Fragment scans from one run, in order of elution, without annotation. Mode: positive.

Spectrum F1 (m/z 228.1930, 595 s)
mz,intensity
69.072,27
72.043,25
72.047,26
89.012,30
95.094,44
98.969,16
100.081,18
100.961,57
101.972,24
109.105,18
110.098,22
116.104,100
116.111,24
117.112,19
130.120,61
130.131,43
132.084,17
144.143,27
162.039,17
187.057,16
213.158,26
223.133,16

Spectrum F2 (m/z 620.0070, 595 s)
mz,intensity
121.066,27
130.075,21
147.106,25
182.150,20
190.059,18
240.158,17
249.060,21
269.226,17
314.081,19
325.197,25
405.060,20
406.787,29
409.070,25
410.214,63
440.233,26
451.241,21
495.033,18
521.137,24
557.216,19
589.677,34
591.012,21
620.008,100

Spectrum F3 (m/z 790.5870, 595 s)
mz,intensity
59.047,12
80.992,7
117.090,10
117.097,60
123.940,7
175.135,100
176.147,13
198.816,7
231.156,9
233.180,36
234.181,10
234.190,9
291.214,17
361.283,9
419.218,14
435.697,12
510.669,7
663.810,10
751.659,25
757.397,9
761.344,9
790.586,22

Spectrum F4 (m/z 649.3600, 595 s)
mz,intensity
59.059,6
142.936,7
158.084,11
181.089,7
184.071,8
303.886,6
332.189,6
351.185,5
367.202,6
411.774,6
425.125,6
426.183,6
451.213,9
476.825,15
479.047,11
503.821,6
522.750,7
558.447,7
605.280,6
631.370,9
633.356,7
649.367,100

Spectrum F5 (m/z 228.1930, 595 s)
mz,intensity
58.070,12
72.046,24
73.049,18
81.070,13
100.957,43
101.959,23
102.093,100
102.099,25
103.098,12
107.090,17
114.092,16
116.053,26
116.107,93
117.118,22
130.124,66
132.093,59
144.917,15
146.962,20
147.060,17
173.133,14
186.033,17
186.181,14

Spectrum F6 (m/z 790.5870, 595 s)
mz,intensity
71.086,6
99.079,7
115.994,7
117.087,19
117.094,51
175.122,7
175.135,51
176.136,12
233.178,18
283.159,9
291.224,7
377.267,7
408.297,8
465.142,7
542.408,11
584.264,6
621.290,10
630.764,9
710.408,7
715.555,7
773.554,14
790.592,100

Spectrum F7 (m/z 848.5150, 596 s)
mz,intensity
89.061,34
133.086,100
177.111,26
177.125,24
192.054,16
221.131,29
225.126,42
270.154,16
281.181,17
313.200,29
355.192,23
373.219,45
374.213,28
374.227,21
614.694,17
647.144,19
655.397,16
711.697,36
770.258,17
831.480,43
831.508,36
832.501,58

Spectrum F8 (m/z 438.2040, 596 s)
mz,intensity
111.122,6
194.139,11
213.085,6
227.049,3
227.200,100
227.215,30
228.204,8
228.212,3
251.135,3
291.843,5
297.172,4
317.148,4
317.178,4
345.690,4
346.303,4
351.275,4
362.226,5
397.166,5
397.263,8
398.169,4
398.189,4
420.338,4

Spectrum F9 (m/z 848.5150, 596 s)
mz,intensity
90.065,12
105.066,12
127.084,12
131.083,16
131.093,12
133.083,26
133.092,16
224.127,9
225.129,44
240.149,11
265.165,10
265.183,9
361.147,12
373.207,21
373.236,21
438.386,14
723.719,9
793.374,16
831.485,49
831.508,100
832.489,39
832.520,14

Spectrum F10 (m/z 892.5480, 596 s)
mz,intensity
105.077,15
133.087,28
175.096,5
177.105,5
177.117,8
205.141,7
223.115,6
225.127,13
251.125,5
265.159,7
267.146,9
373.213,14
415.249,9
417.256,8
489.418,5
539.276,5
637.394,11
747.189,5
771.474,6
875.513,45
876.524,13
892.558,100

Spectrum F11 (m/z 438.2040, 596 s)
mz,intensity
184.115,1
199.160,2
213.018,1
227.202,100
228.208,11
231.094,1
235.040,1
235.168,1
261.115,3
263.166,1
287.169,1
324.153,1
335.191,1
351.209,1
351.271,1
376.233,1
382.168,1
403.198,1
408.123,1
420.285,1
420.319,3

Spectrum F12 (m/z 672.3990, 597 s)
mz,intensity
105.069,59
131.070,18
133.085,88
177.114,50
221.144,24
225.127,100
227.200,26
265.168,17
269.167,34
373.211,24
373.225,50
418.272,17
447.256,41
485.837,20
512.467,23
541.402,21
551.315,85
552.321,57
655.371,29
655.391,25
656.414,25
656.920,20

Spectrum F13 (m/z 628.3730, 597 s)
mz,intensity
105.070,64
105.077,42
133.088,100
152.077,31
164.921,57
173.103,35
177.111,38
227.201,73
269.148,95
319.222,25
329.372,29
373.214,37
373.276,51
374.251,30
403.241,27
418.256,33
441.788,26
444.954,33
468.083,45
507.302,26
568.317,25
570.311,55

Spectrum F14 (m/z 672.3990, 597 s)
mz,intensity
89.061,45
105.068,27
105.073,28
133.087,100
175.097,17
177.113,24
226.149,18
240.151,15
269.151,41
269.164,23
313.182,27
314.184,24
373.221,66
419.250,17
443.246,16
448.261,20
551.314,29
551.333,48
552.331,34
615.374,31
655.396,17
672.394,16

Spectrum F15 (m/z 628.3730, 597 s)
mz,intensity
131.093,71
133.089,33
177.111,72
188.105,36
204.069,36
225.128,100
227.211,50
231.032,46
233.081,50
235.151,39
241.216,33
269.157,51
305.174,80
322.084,47
322.188,42
373.229,43
495.354,61
507.284,47
555.350,33
570.806,36
611.352,34
612.362,54

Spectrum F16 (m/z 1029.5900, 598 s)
mz,intensity
218.132,1
583.396,1
608.683,1
680.463,1
722.731,1
742.256,4
760.399,1
803.424,1
883.157,1
887.385,1
900.956,2
905.052,1
914.466,1
981.019,1
984.396,1
988.158,1
989.050,1
994.952,1
1012.282,2
1014.560,1
1029.587,100

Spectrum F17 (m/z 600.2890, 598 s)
mz,intensity
125.104,20
215.131,100
225.133,45
242.042,19
294.079,21
311.283,20
311.295,75
311.307,70
312.298,26
314.158,21
322.265,28
374.212,21
386.373,32
390.202,26
395.181,21
418.231,24
433.950,21
443.063,53
478.114,19
512.272,33
578.274,52
578.293,38

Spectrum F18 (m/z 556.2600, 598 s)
mz,intensity
105.072,100
131.077,46
147.083,54
225.135,44
226.133,46
233.072,39
240.118,33
269.874,31
285.107,29
316.204,34
355.054,29
422.934,33
429.110,46
448.222,31
473.938,57
479.250,33
510.329,41
516.308,40
526.791,43
527.304,57
527.849,33
534.781,33

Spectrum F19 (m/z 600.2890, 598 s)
mz,intensity
80.952,22
118.100,11
177.110,18
177.118,12
192.075,8
210.090,15
215.132,100
217.138,11
225.132,11
233.216,13
311.295,46
312.319,8
321.243,8
425.772,11
454.339,11
497.129,11
513.249,9
562.242,9
578.286,15
578.803,15
580.012,8
582.283,9

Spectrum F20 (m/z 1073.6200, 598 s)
mz,intensity
263.177,9
523.323,4
526.888,5
645.939,5
797.522,5
846.708,5
854.157,4
901.445,5
946.668,9
951.900,4
964.180,4
978.348,6
993.101,14
1012.141,4
1030.531,6
1032.372,4
1073.628,100

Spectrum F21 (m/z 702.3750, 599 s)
mz,intensity
113.114,1
207.061,1
225.138,2
339.162,1
352.859,2
355.160,1
400.225,1
404.310,2
411.208,2
459.304,1
503.299,1
509.589,2
526.644,2
529.204,2
574.011,5
605.734,2
616.251,1
653.364,2
661.395,1
673.443,2
685.450,2
702.384,100

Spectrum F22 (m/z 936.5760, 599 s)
mz,intensity
89.059,2
131.054,2
133.085,5
133.094,6
175.093,3
177.108,5
177.117,5
177.123,2
225.125,2
265.163,2
373.218,4
375.243,2
397.245,2
471.061,2
616.238,2
855.296,2
892.242,2
912.733,2
919.551,17
919.748,2
920.556,8
936.569,100

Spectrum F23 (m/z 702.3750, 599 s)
mz,intensity
89.064,60
101.098,100
133.083,34
233.140,53
339.152,43
373.151,37
375.215,66
387.143,96
410.687,34
431.145,56
433.312,51
492.263,34
532.267,33
580.812,81
609.185,34
615.785,40
621.388,47
626.312,34
632.338,70
665.398,37
685.880,54
693.406,40

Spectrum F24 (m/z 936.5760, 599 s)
mz,intensity
89.063,2
105.066,2
105.076,3
133.086,8
175.099,3
177.113,4
177.122,2
221.136,4
225.129,3
265.172,3
309.200,1
329.192,2
373.216,3
374.216,2
401.237,3
417.248,3
441.267,1
919.546,12
919.581,3
920.539,10
920.576,5
936.571,100

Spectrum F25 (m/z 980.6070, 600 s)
mz,intensity
105.069,1
113.067,1
133.090,5
177.115,2
221.142,1
249.133,1
252.163,2
265.156,1
378.412,1
417.244,1
441.277,1
567.270,2
573.344,1
593.347,1
639.389,1
875.528,1
920.920,1
924.714,1
963.551,3
963.583,7
964.576,10
980.597,100

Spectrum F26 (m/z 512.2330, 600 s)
mz,intensity
89.059,15
105.074,100
117.095,17
131.071,12
133.084,25
133.090,11
144.073,23
163.114,20
226.109,11
227.188,10
229.204,19
237.916,16
267.106,18
285.018,18
339.115,11
339.166,11
387.730,15
425.266,11
466.451,11
476.327,12
482.732,10
490.248,20

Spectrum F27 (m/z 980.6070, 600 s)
mz,intensity
89.057,1
105.072,2
133.087,2
177.115,2
177.123,2
225.136,2
251.144,1
265.161,3
265.168,2
267.139,1
371.240,1
373.227,1
397.243,1
441.293,1
631.345,1
652.270,1
787.485,1
963.539,2
963.577,17
964.560,2
964.594,7
980.595,100

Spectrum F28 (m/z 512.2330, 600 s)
mz,intensity
103.055,9
105.070,100
133.089,45
145.108,10
147.078,14
149.090,21
155.124,14
225.128,18
275.947,12
324.328,11
405.141,12
405.700,16
425.300,8
428.191,9
430.114,9
430.149,21
436.351,11
472.162,11
482.252,11
490.755,49
490.929,17
494.294,11

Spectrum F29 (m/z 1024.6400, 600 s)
mz,intensity
131.073,11
133.088,47
175.136,12
224.117,8
253.164,10
265.172,9
309.188,8
313.182,7
353.230,8
373.223,12
397.255,12
503.282,9
548.293,9
637.376,10
884.547,7
943.616,8
963.568,18
1002.906,10
1007.589,100
1007.624,18
1008.579,47
1008.617,18

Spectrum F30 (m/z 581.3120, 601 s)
mz,intensity
105.070,100
105.077,31
106.074,19
131.088,12
133.086,11
166.094,13
188.101,21
223.141,11
225.126,12
256.133,10
267.178,9
269.141,11
298.165,10
308.670,8
319.225,12
330.181,18
359.219,12
372.183,8
470.402,9
548.294,47
548.795,36
563.736,9

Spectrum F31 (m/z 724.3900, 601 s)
mz,intensity
124.089,1
209.119,1
724.399,100

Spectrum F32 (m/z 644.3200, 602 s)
mz,intensity
89.061,20
133.086,24
159.126,15
177.123,39
250.108,19
299.061,11
432.197,12
436.779,11
445.167,13
534.980,19
551.601,11
576.379,15
578.777,14
600.304,23
614.839,47
618.670,13
622.298,51
622.325,100
622.795,15
622.821,39
624.655,14
626.361,14

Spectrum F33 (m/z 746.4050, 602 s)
mz,intensity
89.067,1
191.118,1
227.194,1
227.207,2
271.232,1
371.167,1
373.165,1
535.025,1
559.702,1
561.092,1
570.826,1
571.324,1
605.270,1
624.126,1
651.321,1
665.244,1
678.543,1
682.367,1
706.014,1
724.404,1
729.487,1
746.414,100

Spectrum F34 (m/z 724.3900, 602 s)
mz,intensity
134.101,100
195.109,67
417.044,38
446.820,40
476.478,58
492.227,59
679.405,81
681.886,59

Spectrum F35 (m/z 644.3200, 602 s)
mz,intensity
105.067,32
112.108,11
129.074,14
133.088,28
146.098,17
208.779,16
209.104,11
221.143,18
280.209,11
336.148,11
343.175,13
405.308,13
477.148,14
482.279,19
498.248,12
513.107,11
615.352,14
615.828,12
622.109,14
622.313,100
631.346,12
638.232,11

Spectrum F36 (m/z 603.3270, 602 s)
mz,intensity
89.055,29
93.038,50
105.071,89
105.078,68
133.090,87
135.111,41
143.107,38
144.086,45
173.100,52
177.106,50
188.101,29
202.074,72
253.163,38
284.135,100
328.162,44
383.215,31
514.240,28
521.126,32
540.289,29
564.043,31
570.323,99
603.329,97

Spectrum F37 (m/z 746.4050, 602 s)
mz,intensity
88.049,1
133.081,1
133.090,1
149.089,1
177.109,1
227.193,2
227.206,11
228.213,1
238.096,1
280.221,1
333.195,1
356.140,1
393.209,1
485.884,1
543.755,1
569.241,2
600.817,3
601.343,1
618.767,1
664.323,1
705.137,1
746.412,100

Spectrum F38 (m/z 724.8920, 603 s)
mz,intensity
207.075,1
255.121,1
310.147,1
367.235,1
371.154,1
371.172,2
392.250,1
437.168,1
502.666,1
517.250,1
551.265,2
559.313,2
563.197,2
581.048,1
602.815,3
643.060,1
643.292,1
679.405,2
680.391,3
684.997,2
689.226,3
724.901,100

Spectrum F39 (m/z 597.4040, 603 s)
mz,intensity
107.971,2
135.092,6
136.081,6
163.078,2
198.863,3
227.200,100
228.204,8
264.212,3
294.202,3
300.046,2
312.202,4
329.202,4
371.147,5
371.170,5
383.152,2
446.192,3
511.134,3
515.062,4
535.143,2
549.713,3
579.019,2
588.305,3

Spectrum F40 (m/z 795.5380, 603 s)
mz,intensity
140.069,1
380.183,1
429.207,1
587.404,1
713.322,3
714.338,1
732.150,1
755.309,1
795.534,100

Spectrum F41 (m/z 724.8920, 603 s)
mz,intensity
199.109,2
371.165,2
435.114,2
470.217,2
487.083,2
511.156,6
542.717,2
580.083,2
583.801,2
601.819,2
610.357,3
643.242,2
643.309,3
644.384,2
657.355,2
658.351,2
679.355,2
679.396,2
681.379,3
689.257,2
702.374,3
724.898,100

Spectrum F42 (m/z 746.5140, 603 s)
mz,intensity
89.047,2
89.058,2
89.067,2
133.083,4
133.090,3
134.086,2
177.111,2
221.135,3
227.202,100
228.199,3
228.213,7
265.173,3
271.230,2
271.239,2
314.905,2
315.259,4
325.143,2
611.901,2
726.366,2
729.485,3
729.505,7
730.519,2

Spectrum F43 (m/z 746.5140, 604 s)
mz,intensity
89.060,2
133.081,3
133.088,5
177.111,8
221.146,1
225.196,1
227.201,100
228.202,10
228.214,10
265.166,1
309.202,1
359.233,3
359.293,1
360.294,2
398.261,1
439.944,1
511.239,1
594.991,1
665.360,3
729.480,2
729.524,3
746.514,10

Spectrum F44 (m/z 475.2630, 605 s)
mz,intensity
109.094,42
135.042,26
148.060,26
210.066,27
227.196,37
227.208,45
231.150,27
247.104,91
247.176,32
248.243,28
318.090,36
323.203,55
325.018,65
329.007,27
352.308,28
392.194,37
395.842,29
406.486,27
430.027,27
432.946,45
435.289,100
457.400,53

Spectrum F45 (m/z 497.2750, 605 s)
mz,intensity
153.091,8
210.089,5
221.113,5
227.204,5
227.215,6
228.215,14
257.156,5
297.140,6
297.283,12
299.175,6
307.267,10
322.290,5
371.171,5
372.170,12
377.202,10
379.199,7
382.945,7
411.092,11
416.108,6
429.870,11
457.143,6
497.272,100

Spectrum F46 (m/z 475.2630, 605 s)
mz,intensity
76.040,50
181.130,30
203.917,29
209.835,40
228.212,37
231.098,29
298.708,33
330.219,32
345.237,57
346.356,52
348.160,34
352.164,29
353.139,29
360.291,33
376.268,33
378.236,32
393.095,30
393.215,28
434.124,33
435.246,30
440.279,100
457.249,76

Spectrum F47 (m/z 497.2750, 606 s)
mz,intensity
89.059,6
133.086,11
136.996,4
162.060,4
196.969,4
227.193,6
227.203,7
238.908,4
277.213,6
289.195,4
297.883,4
299.157,6
310.968,9
371.140,4
371.163,11
371.211,5
372.157,5
376.213,3
407.044,4
456.134,6
479.335,4
497.281,100

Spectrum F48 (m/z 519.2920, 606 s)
mz,intensity
89.059,57
112.120,69
172.104,55
194.120,74
198.087,64
261.114,76
263.064,48
294.183,48
297.129,60
319.116,57
340.290,57
396.393,57
415.209,86
426.844,50
435.764,55
437.271,57
458.336,60
472.336,50
475.112,67
478.215,100
479.273,95
492.274,62

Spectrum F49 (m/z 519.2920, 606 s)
mz,intensity
109.063,40
110.037,44
155.073,58
166.096,44
167.127,56
171.103,44
193.071,45
206.111,44
256.229,73
276.014,51
319.093,38
403.085,44
424.154,47
435.329,82
436.959,100
458.170,38
461.317,42
462.744,40
478.306,40
492.133,58
501.263,40
514.885,38

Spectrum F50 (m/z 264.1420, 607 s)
mz,intensity
81.070,7
135.034,6
136.932,6
145.104,12
157.105,6
182.972,17
183.115,6
183.123,8
193.094,12
206.087,7
207.093,21
208.115,12
210.120,7
220.102,7
220.114,7
221.121,100
222.110,12
223.117,6
223.155,13
235.227,6
236.141,12
237.142,11

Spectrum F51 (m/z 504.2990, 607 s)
mz,intensity
249.156,10
265.101,11
285.014,12
295.148,33
311.029,49
317.165,14
318.201,11
321.199,12
324.326,39
349.178,12
355.087,12
357.193,16
379.104,27
381.113,33
383.121,100
383.144,28
391.175,11
416.072,13
423.108,25
424.151,77
431.302,10
463.345,16

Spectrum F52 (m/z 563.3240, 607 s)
mz,intensity
123.081,35
152.077,35
202.990,40
276.105,31
285.100,50
323.140,34
337.135,38
371.172,29
422.173,37
436.091,32
441.819,88
447.264,34
453.982,37
477.265,68
483.054,38
483.072,51
486.443,57
492.188,100
497.135,34
505.861,46
517.245,46
517.301,41

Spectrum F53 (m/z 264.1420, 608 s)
mz,intensity
93.070,14
97.062,7
109.098,7
115.095,6
151.074,7
174.042,10
180.098,7
182.056,6
193.094,7
205.191,6
206.097,7
207.119,6
208.119,16
221.122,100
221.137,20
222.128,34
234.130,12
235.131,18
235.142,14
235.170,7
237.200,7
249.070,7

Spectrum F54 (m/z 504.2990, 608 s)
mz,intensity
291.161,11
303.197,13
311.236,17
321.187,16
324.332,18
349.077,12
357.208,12
375.137,12
381.112,22
381.131,21
382.144,14
383.123,100
422.136,25
422.238,12
423.099,24
423.113,40
423.165,13
424.146,31
445.273,11
459.321,16
463.225,16
466.252,12

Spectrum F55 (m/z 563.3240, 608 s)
mz,intensity
206.048,17
224.860,30
227.136,22
252.894,17
281.087,17
315.147,24
340.945,17
347.175,39
364.213,17
367.378,47
405.224,20
409.744,17
420.305,17
422.305,20
441.799,100
441.819,55
464.900,17
472.520,23
473.359,32
481.071,21
523.222,52
539.286,27

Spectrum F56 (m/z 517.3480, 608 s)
mz,intensity
107.968,100
178.131,57
207.060,55
213.931,37
236.071,47
316.194,39
332.037,78
352.166,37
365.045,75
436.194,75
445.360,41
457.105,43
459.179,37
465.367,37
473.273,43
477.322,37
499.320,49

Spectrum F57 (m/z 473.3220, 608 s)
mz,intensity
187.137,23
218.932,21
289.158,25
295.167,28
307.071,32
349.171,57
350.173,100
350.196,33
351.180,22
351.189,36
363.197,27
368.180,75
369.179,21
391.200,49
391.214,37
392.199,40
392.219,49
424.252,26
432.187,25
432.313,25
433.252,35
473.321,82

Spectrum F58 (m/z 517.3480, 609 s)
mz,intensity
110.102,53
174.082,100
203.168,49
245.183,39
277.085,41
289.122,41
301.181,86
303.246,88
326.133,39
330.292,90
341.995,39
351.022,74
371.172,80
375.232,43
394.247,45
401.213,78
434.992,39
436.154,39
457.174,76
477.225,41
477.322,59
500.292,51

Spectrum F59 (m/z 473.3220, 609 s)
mz,intensity
101.061,31
203.952,26
211.116,39
219.175,36
222.923,27
223.156,43
257.080,36
261.108,38
316.149,31
336.129,25
350.165,100
350.189,37
351.139,24
351.155,42
352.710,45
390.201,32
391.193,50
392.221,31
399.224,46
417.138,25
417.163,43
429.732,33

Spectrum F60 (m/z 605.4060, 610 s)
mz,intensity
138.052,29
213.104,100
239.149,28
301.081,28
325.229,25
346.138,27
361.028,29
364.168,25
365.217,29
372.160,24
401.177,27
411.193,27
478.294,36
482.281,24
488.293,27
504.326,37
514.998,72
549.231,27
575.275,35
593.189,24

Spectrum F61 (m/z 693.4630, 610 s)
mz,intensity
73.028,4
146.092,5
214.243,5
227.911,5
335.213,5
355.188,4
384.365,5
403.113,5
418.281,4
427.146,5
467.206,6
506.015,9
507.748,7
527.097,6
550.279,4
590.987,14
612.988,4
633.335,4
675.594,7
677.432,4
680.059,6
693.470,100

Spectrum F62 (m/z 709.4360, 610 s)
mz,intensity
213.102,100
229.087,28
258.187,25
302.807,39
310.183,42
355.175,25
359.096,25
369.245,46
397.016,49
403.191,25
415.801,29
421.233,44
435.733,25
458.358,25
461.158,31
510.348,39
535.912,31
595.758,29
623.064,38
626.271,28
650.245,33
653.480,29

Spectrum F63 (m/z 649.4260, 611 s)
mz,intensity
105.070,11
106.953,16
147.067,11
198.047,11
228.108,12
291.253,11
303.904,12
344.975,16
360.133,19
427.100,14
451.102,14
498.276,10
533.113,11
535.163,12
567.746,11
585.289,16
607.703,10
608.208,11
610.250,18
618.045,13
627.652,11
649.421,100

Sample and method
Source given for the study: cover crops
Preparation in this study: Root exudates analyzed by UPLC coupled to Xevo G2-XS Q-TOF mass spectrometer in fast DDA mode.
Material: root exudate
Project: CoverCrop RootExudates LCMS/MS DDA
Tags: cover crops
